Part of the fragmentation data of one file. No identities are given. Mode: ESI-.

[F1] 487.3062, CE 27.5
#m/e;height
487.306;999
337.124;5
137.024;6

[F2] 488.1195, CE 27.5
#m/e;height
488.124;64
160.040;11
137.024;999
93.034;265

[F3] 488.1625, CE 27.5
#m/e;height
146.046;999
145.062;43
128.035;267
102.056;254

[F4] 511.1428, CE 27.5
#m/e;height
511.144;68
96.969;999
96.960;498
78.959;326

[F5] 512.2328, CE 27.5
#m/e;height
178.018;520
128.035;52
116.018;999
74.007;169

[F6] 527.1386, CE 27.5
#m/e;height
185.022;999
152.996;39
110.985;450
78.959;115

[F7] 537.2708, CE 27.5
#m/e;height
537.270;53
477.250;28
152.996;10
71.014;12
59.014;999

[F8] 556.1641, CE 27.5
#m/e;height
214.049;999
152.996;94
140.012;293
78.959;107

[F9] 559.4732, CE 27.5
#m/e;height
279.233;999

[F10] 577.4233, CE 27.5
#m/e;height
577.424;999
299.260;10
277.217;966
61.988;41
59.014;22

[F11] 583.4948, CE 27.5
#m/e;height
253.217;999

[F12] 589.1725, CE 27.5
#m/e;height
589.177;56
351.090;10
336.064;11
163.040;999
119.050;647

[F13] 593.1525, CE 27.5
#m/e;height
593.152;611
285.041;999
284.033;70

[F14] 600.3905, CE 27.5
#m/e;height
600.390;999
564.413;10

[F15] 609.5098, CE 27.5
#m/e;height
279.233;999

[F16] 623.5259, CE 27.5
#m/e;height
267.233;999

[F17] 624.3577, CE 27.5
#m/e;height
317.212;999

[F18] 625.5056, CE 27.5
#m/e;height
271.228;999
225.223;349
70.019;10

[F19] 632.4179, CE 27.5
#m/e;height
632.414;999
535.453;663
407.172;648
294.291;617
179.056;615
161.093;629
89.024;758

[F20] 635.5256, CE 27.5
#m/e;height
279.233;999

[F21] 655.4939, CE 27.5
#m/e;height
301.217;999
59.014;11

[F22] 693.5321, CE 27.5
#m/e;height
281.249;376
277.217;999
227.201;14
59.014;17

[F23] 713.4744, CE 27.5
#m/e;height
713.474;999
677.497;8
329.065;6
314.043;7
225.161;11

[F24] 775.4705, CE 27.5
#m/e;height
775.474;440
96.969;999
96.960;501
78.959;465

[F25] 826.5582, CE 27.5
#m/e;height
826.558;999
790.579;10
225.161;15
130.087;6

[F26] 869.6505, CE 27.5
#m/e;height
279.233;999

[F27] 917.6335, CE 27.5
#m/e;height
917.633;43
239.129;999
137.097;189

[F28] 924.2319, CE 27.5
#m/e;height
924.232;999
906.223;34
887.705;27
761.207;379
530.153;37
248.057;169
230.045;25
206.046;827
204.030;37
202.051;26
188.036;183
186.057;31
162.056;555
162.020;112
161.047;28
160.040;830
148.041;36
101.024;66

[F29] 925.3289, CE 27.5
#m/e;height
925.328;999
907.312;199
877.306;112
743.267;46
369.134;91
354.112;131
339.087;371
338.116;51
324.100;53
323.093;108
165.055;216
164.045;56
163.040;710
151.040;56
150.032;269
145.029;297
119.050;790
117.034;56

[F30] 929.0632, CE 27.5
#m/e;height
851.029;21
485.053;18
445.037;382
444.039;216
443.038;476
401.026;16
361.017;16
359.018;24
303.025;232
302.028;213
301.027;704
259.016;22
203.024;60
202.028;70
201.025;541
161.012;123
160.016;121
159.015;999

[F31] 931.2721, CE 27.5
#m/e;height
579.136;999
519.115;19
489.104;108
471.094;32
453.084;22
441.083;27
429.082;117
423.074;21
411.071;61
399.072;396
381.063;36
369.061;470
357.061;10
341.066;20
339.050;60
327.050;27
312.064;18
162.019;20

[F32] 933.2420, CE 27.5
#m/e;height
933.241;459
631.594;13
618.384;11
591.148;50
547.165;19
513.711;11
371.099;60
341.886;11
341.087;21
249.062;14
182.230;11
162.019;228
137.024;999
122.024;26
121.029;62
113.025;20
93.034;355
71.014;11

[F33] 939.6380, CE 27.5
#m/e;height
939.635;31
677.496;245
261.134;883
225.161;15
187.097;999
169.087;44
130.088;10
125.097;667
97.066;10

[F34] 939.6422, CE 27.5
#m/e;height
939.642;999
903.667;9
338.246;6
225.161;14
130.087;5

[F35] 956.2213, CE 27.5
#m/e;height
956.221;263
793.193;42
733.172;17
468.114;19
384.094;74
324.072;32
294.062;26
222.041;101
204.030;64
186.020;12
178.051;13
162.020;999
161.012;18
160.040;145
150.056;37
134.025;72
106.030;21
101.024;25

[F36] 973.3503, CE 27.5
#m/e;height
973.349;999
955.346;35
925.326;31
881.471;31
777.284;166
195.066;85
181.051;103
166.027;30
165.056;379
164.049;32
163.040;487
151.039;43
150.032;305
149.025;31
145.030;440
123.045;30
119.050;537
117.035;119

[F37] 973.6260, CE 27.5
#m/e;height
478.294;519
282.252;19
281.249;999
214.049;21
78.959;16

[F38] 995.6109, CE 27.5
#m/e;height
995.611;13
476.278;737
279.233;999
214.049;22
196.038;106
152.996;11
140.012;45
78.959;57

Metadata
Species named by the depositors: Oryza sativa
Mass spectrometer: Q Exactive
Study: Reference metabolome of Oryza sativa, several tissues, redundant spectra removed
